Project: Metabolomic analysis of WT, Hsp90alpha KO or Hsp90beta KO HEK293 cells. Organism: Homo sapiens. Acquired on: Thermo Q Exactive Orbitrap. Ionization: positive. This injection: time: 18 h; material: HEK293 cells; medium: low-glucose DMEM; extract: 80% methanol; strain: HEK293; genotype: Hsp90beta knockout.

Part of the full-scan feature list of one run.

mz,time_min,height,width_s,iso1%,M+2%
703.956,13.10,7.2e4,10,-,-
730.941,13.10,5.9e4,16,-,-
321.058,13.10,5.6e4,13,-,-
71.727,13.10,4.8e4,27,-,-
331.002,13.10,3.5e4,171,-,-
610.996,13.12,8.0e4,22,-,-
741.903,13.12,6.5e4,28,-,-
369.082,13.12,4.0e4,18,-,-
179.064,13.12,3.4e4,89,-,-
988.114,13.12,2.7e4,11,-,-
364.065,13.14,6.2e4,16,-,-
153.066,13.14,4.9e4,344,-,-
368.103,13.14,4.7e4,15,-,-
185.070,13.14,2.7e4,22,-,-
279.005,13.16,5.9e4,22,-,-
366.096,13.16,4.6e4,13,-,-
240.065,13.16,3.8e4,21,-,-
532.051,13.16,3.4e4,16,-,-
260.010,13.18,1.1e5,19,-,-
508.053,13.18,5.1e4,17,-,-
343.233,13.18,5.1e4,18,-,-
646.997,13.18,4.9e4,16,-,-
329.159,13.18,3.5e4,52,-,-
185.165,13.18,3.3e4,311,-,-
633.966,13.18,3.0e4,22,-,-
156.138,13.18,3.0e4,332,-,-
203.007,13.18,2.7e4,16,-,-
218.984,13.20,1.0e5,21,-,-
225.072,13.20,7.2e4,23,-,-
139.018,13.20,5.7e4,17,-,-
185.021,13.20,5.5e4,18,-,-
180.044,13.20,5.4e4,16,-,-
208.075,13.20,4.9e4,18,-,-
127.623,13.20,4.2e4,19,-,-
138.068,13.20,3.3e4,23,-,-
179.128,13.20,3.0e4,40,-,-
627.948,13.22,3.2e5,21,24,20
206.077,13.22,3.0e5,22,-,-
140.002,13.22,2.9e5,17,-,-
546.998,13.22,2.5e5,17,26,15
200.023,13.22,1.9e5,17,-,-
593.119,13.22,1.8e5,16,-,-
126.998,13.22,1.4e5,17,-,-
213.098,13.22,1.3e5,27,-,-
267.057,13.22,1.3e5,15,-,-
199.039,13.22,1.2e5,17,-,-
194.085,13.22,1.2e5,34,-,-
575.012,13.22,1.0e5,15,-,-
545.947,13.22,8.8e4,10,-,-
552.016,13.22,8.0e4,16,-,-
231.036,13.22,6.9e4,13,-,-
226.048,13.22,4.6e4,17,-,-
533.983,13.22,4.5e4,11,-,-
263.027,13.22,4.5e4,24,-,-
126.379,13.22,3.9e4,10,-,-
768.032,13.22,3.4e4,16,-,-
127.039,13.22,3.3e4,21,-,-
158.012,13.22,2.9e4,12,-,-
71.464,13.22,2.7e4,11,-,-
586.976,13.24,2.8e5,15,15,12
589.105,13.24,2.6e5,16,-,-
592.115,13.24,2.3e5,17,-,-
584.088,13.24,2.2e5,16,21,-
534.985,13.24,2.1e5,13,28,17
284.083,13.24,1.8e5,16,-,-
528.039,13.24,1.4e5,15,46,-
594.122,13.24,1.4e5,16,-,-
589.992,13.24,1.3e5,15,25,76
587.098,13.24,1.2e5,13,49,-
631.020,13.24,1.1e5,13,29,44
628.001,13.24,7.9e4,13,-,-
249.046,13.24,6.8e4,17,-,-
684.953,13.24,4.9e4,17,-,-
133.059,13.24,4.8e4,17,-,-
164.143,13.24,4.3e4,336,-,-
318.040,13.24,3.8e4,13,-,-
98.975,13.24,3.4e4,17,-,-
243.026,13.24,2.9e4,11,-,-
250.104,13.24,2.9e4,25,-,-
189.160,13.26,3.8e5,18,11,-
586.094,13.26,7.9e4,15,-,-
632.965,13.26,7.6e4,22,-,-
143.081,13.26,5.8e4,356,-,-
137.059,13.26,5.1e4,18,-,-
573.082,13.26,5.0e4,12,-,-
774.052,13.26,4.7e4,16,-,-
199.180,13.26,4.7e4,43,-,-
142.086,13.26,4.3e4,336,-,-
578.098,13.26,4.3e4,16,-,-
155.118,13.26,3.6e4,123,-,-
321.129,13.26,3.1e4,28,-,-
412.031,13.26,2.9e4,21,-,-
225.016,13.26,2.8e4,8,-,-
247.094,13.28,3.7e5,32,12,7
280.113,13.28,3.4e5,15,13,-
261.037,13.28,1.1e5,30,-,-
278.063,13.28,1.0e5,22,-,-
214.091,13.28,8.0e4,26,-,-
324.139,13.28,7.8e4,15,-,-
166.051,13.28,7.1e4,18,-,-
589.009,13.28,7.0e4,15,-,-
643.926,13.28,6.5e4,24,-,-
304.134,13.28,5.3e4,11,-,-
538.083,13.28,5.0e4,16,-,-
213.142,13.28,4.5e4,330,-,-
183.061,13.28,4.3e4,20,-,-
595.009,13.28,4.0e4,13,-,-
207.078,13.28,3.3e4,10,-,-
228.232,13.28,3.3e4,40,-,-
357.249,13.30,1.2e5,22,25,-
167.048,13.30,7.1e4,26,-,-
279.109,13.30,5.2e4,15,-,-
144.138,13.30,5.1e4,323,-,-
337.091,13.30,4.4e4,20,-,-
551.953,13.30,3.1e4,13,-,-
161.092,13.30,2.7e4,301,-,-
408.019,13.34,1.2e5,27,-,-
282.119,13.34,5.5e4,15,-,-
490.126,13.34,2.9e4,15,-,-
252.110,13.36,8.9e4,31,-,-
168.077,13.36,3.9e4,26,-,-
364.101,13.38,4.0e4,16,-,-
335.634,13.38,3.0e4,31,-,-
917.021,13.40,8.8e4,16,38,25
912.004,13.40,7.6e4,16,32,38
141.102,13.40,2.9e4,257,-,-
425.046,13.42,2.4e5,19,-,-
277.103,13.45,3.8e5,21,14,-
426.049,13.45,1.2e5,21,-,-
195.977,13.45,6.9e4,15,-,-
409.022,13.45,6.5e4,26,-,-
915.014,13.45,3.0e4,15,64,-
744.082,13.47,3.1e5,15,26,12
535.003,13.47,9.9e4,25,28,-
531.992,13.47,4.0e4,20,-,-
502.986,13.47,3.5e4,16,-,-
428.998,13.47,3.1e4,11,-,-
426.991,13.49,1.1e5,15,-,-
749.099,13.49,5.7e4,15,-,-
530.989,13.49,4.4e4,28,-,-
432.008,13.51,8.5e4,15,-,-
645.130,13.51,3.2e4,15,-,-
177.051,13.53,9.7e4,11,-,-
134.045,13.53,7.9e4,14,-,-
199.032,13.55,4.1e4,9,-,-
362.062,13.57,5.8e4,24,-,-
263.087,13.61,6.9e4,15,-,-
348.140,13.61,5.3e4,15,-,-
176.038,13.61,4.6e4,13,-,-
169.097,13.61,3.2e4,155,-,-
351.150,13.63,1.1e5,15,21,-
179.048,13.63,1.1e5,16,-,-
274.014,13.65,6.7e4,20,-,-
277.024,13.68,1.3e5,19,-,-
313.991,13.68,5.2e4,20,-,-
292.009,13.70,3.7e5,16,5,-
409.042,13.70,2.7e5,16,9,-
243.158,13.70,1.4e5,18,23,-
408.038,13.70,3.8e4,14,-,-
426.007,13.72,9.4e4,19,-,-
273.998,13.72,6.3e4,15,-,-
711.135,13.72,3.0e4,22,-,-
299.006,13.72,2.8e4,18,-,-
407.035,13.74,8.1e4,15,-,-
192.050,13.74,6.2e4,14,-,-
458.703,13.76,4.6e4,20,42,-
188.176,13.76,4.3e4,67,-,-
613.200,13.76,3.9e4,18,-,-
170.117,13.76,2.9e4,261,-,-
291.532,13.76,2.7e4,19,-,-
657.122,13.78,5.6e4,25,28,-
270.058,13.84,5.5e4,22,-,-
395.086,13.84,3.3e4,15,-,-
207.037,13.89,4.1e4,12,-,-
373.911,13.89,3.2e4,53,-,-
331.951,13.89,2.7e4,14,-,-
211.992,13.91,8.8e4,14,-,-
187.000,13.91,6.0e4,15,-,-
208.982,13.91,5.7e4,13,-,-
233.974,13.91,3.3e4,14,-,-
330.095,13.91,3.1e4,13,-,-
190.010,13.93,9.5e4,15,-,-
308.038,13.93,4.4e4,14,-,-
364.049,13.95,7.1e4,28,-,-
467.996,13.97,1.6e5,18,12,20
238.038,13.97,1.6e5,14,-,-
206.055,13.97,4.3e4,38,-,-
473.013,13.97,3.6e4,19,-,-
172.060,13.97,2.8e4,14,-,-
358.029,13.99,3.2e4,28,-,-
442.146,14.02,5.0e4,15,-,-
595.106,14.02,3.7e4,14,-,-
601.126,14.02,2.8e4,13,-,-
590.089,14.04,6.9e4,17,27,-
189.135,14.04,3.8e4,26,-,-
343.053,14.06,1.5e5,14,12,-
259.092,14.06,1.3e5,14,14,-
609.188,14.06,1.2e5,11,33,-
287.087,14.06,1.1e5,14,-,-
581.193,14.06,9.5e4,10,25,-
